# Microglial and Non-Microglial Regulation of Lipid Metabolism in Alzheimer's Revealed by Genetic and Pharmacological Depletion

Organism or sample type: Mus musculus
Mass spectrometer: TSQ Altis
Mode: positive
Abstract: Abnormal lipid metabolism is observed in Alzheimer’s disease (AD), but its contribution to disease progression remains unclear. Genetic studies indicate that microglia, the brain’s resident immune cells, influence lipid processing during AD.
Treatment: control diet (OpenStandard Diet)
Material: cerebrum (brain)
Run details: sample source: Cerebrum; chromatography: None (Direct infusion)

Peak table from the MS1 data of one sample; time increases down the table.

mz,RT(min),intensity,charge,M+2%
786.7,5.04,7.0e5,-,-
773.6,5.04,6.4e5,-,-
717.5,5.04,4.7e5,-,-
829.5,5.04,4.4e5,-,-
612.4,5.04,4.0e5,-,-
633.2,5.04,3.7e5,-,-
676.5,5.04,3.5e5,-,-
897.5,5.04,3.5e5,-,-
715.2,5.04,3.4e5,-,-
973.2,5.04,3.3e5,-,-
892.1,5.04,3.0e5,-,-
884.9,5.04,2.8e5,-,-
713.1,5.04,2.8e5,-,-
923.7,5.04,2.7e5,-,-
908.1,5.04,2.7e5,1,-
673.1,5.05,5.7e5,-,-
625.3,5.05,3.4e5,-,-
634.1,5.05,3.3e5,-,-
846.0,5.05,3.2e5,-,-
649.9,5.05,3.1e5,-,-
853.3,5.05,2.9e5,-,-
975.7,5.05,2.9e5,-,-
873.1,5.05,2.7e5,-,-
778.4,5.06,6.2e5,-,-
687.5,5.06,5.5e5,1,-
639.0,5.06,4.3e5,-,-
621.0,5.06,3.1e5,-,-
611.1,5.08,4.2e5,-,-
710.8,5.08,3.7e5,-,-
677.3,5.08,3.7e5,-,-
703.1,5.08,3.7e5,-,-
658.7,5.08,3.4e5,-,-
850.2,5.08,3.4e5,-,-
911.3,5.08,3.1e5,-,-
963.4,5.08,3.1e5,-,-
866.7,5.08,3.0e5,-,-
876.2,5.08,2.8e5,-,-
957.6,5.08,2.7e5,-,-
624.9,5.08,2.7e5,-,-
653.1,5.09,5.7e5,-,-
859.7,5.09,3.9e5,-,-
672.3,5.09,3.4e5,-,-
898.6,5.09,3.1e5,-,-
982.2,5.09,2.9e5,1,-
878.0,5.09,2.8e5,-,-
894.5,5.09,2.8e5,-,-
631.4,5.10,8.0e5,-,-
713.4,5.10,4.5e5,-,-
634.4,5.10,3.8e5,-,-
700.8,5.10,3.2e5,-,-
863.9,5.10,3.2e5,-,-
638.2,5.10,3.1e5,-,-
662.8,5.10,3.0e5,-,-
892.4,5.10,3.0e5,-,-
942.2,5.10,3.0e5,-,-
887.0,5.10,3.0e5,-,-
987.6,5.10,2.8e5,-,-
669.2,5.12,7.4e5,-,-
655.4,5.12,6.1e5,-,-
675.4,5.12,5.9e5,-,-
710.6,5.12,5.4e5,-,-
620.4,5.12,3.7e5,-,-
665.5,5.12,3.5e5,-,-
652.1,5.12,3.5e5,-,-
667.0,5.12,3.5e5,-,-
699.1,5.12,3.4e5,-,-
717.2,5.12,3.4e5,-,-
664.5,5.12,3.3e5,-,-
997.8,5.12,2.9e5,-,-
861.4,5.12,2.7e5,-,-
933.9,5.12,2.7e5,-,-
779.5,5.13,6.9e5,-,-
753.1,5.13,6.4e5,-,-
627.3,5.13,5.6e5,-,-
617.6,5.13,5.5e5,-,-
749.0,5.13,5.2e5,-,-
704.4,5.13,5.0e5,-,-
831.6,5.13,4.7e5,-,-
843.7,5.13,4.3e5,-,-
705.3,5.13,3.8e5,-,-
827.8,5.13,3.6e5,-,-
889.4,5.13,3.4e5,-,-
877.5,5.13,3.2e5,-,-
935.7,5.13,3.1e5,-,-
945.9,5.13,3.0e5,-,-
723.5,5.14,8.9e5,-,-
635.4,5.14,5.1e5,-,-
627.6,5.14,4.6e5,-,-
619.5,5.14,4.5e5,-,-
614.7,5.14,4.3e5,-,-
826.1,5.14,3.5e5,-,-
666.3,5.14,3.2e5,-,-
678.2,5.14,3.1e5,-,-
883.9,5.14,3.1e5,-,-
667.7,5.14,3.0e5,-,-
605.8,5.14,3.0e5,-,-
648.2,5.14,2.8e5,-,-
893.7,5.14,2.8e5,-,-
919.9,5.14,2.7e5,1,-
625.4,5.16,4.2e5,-,-
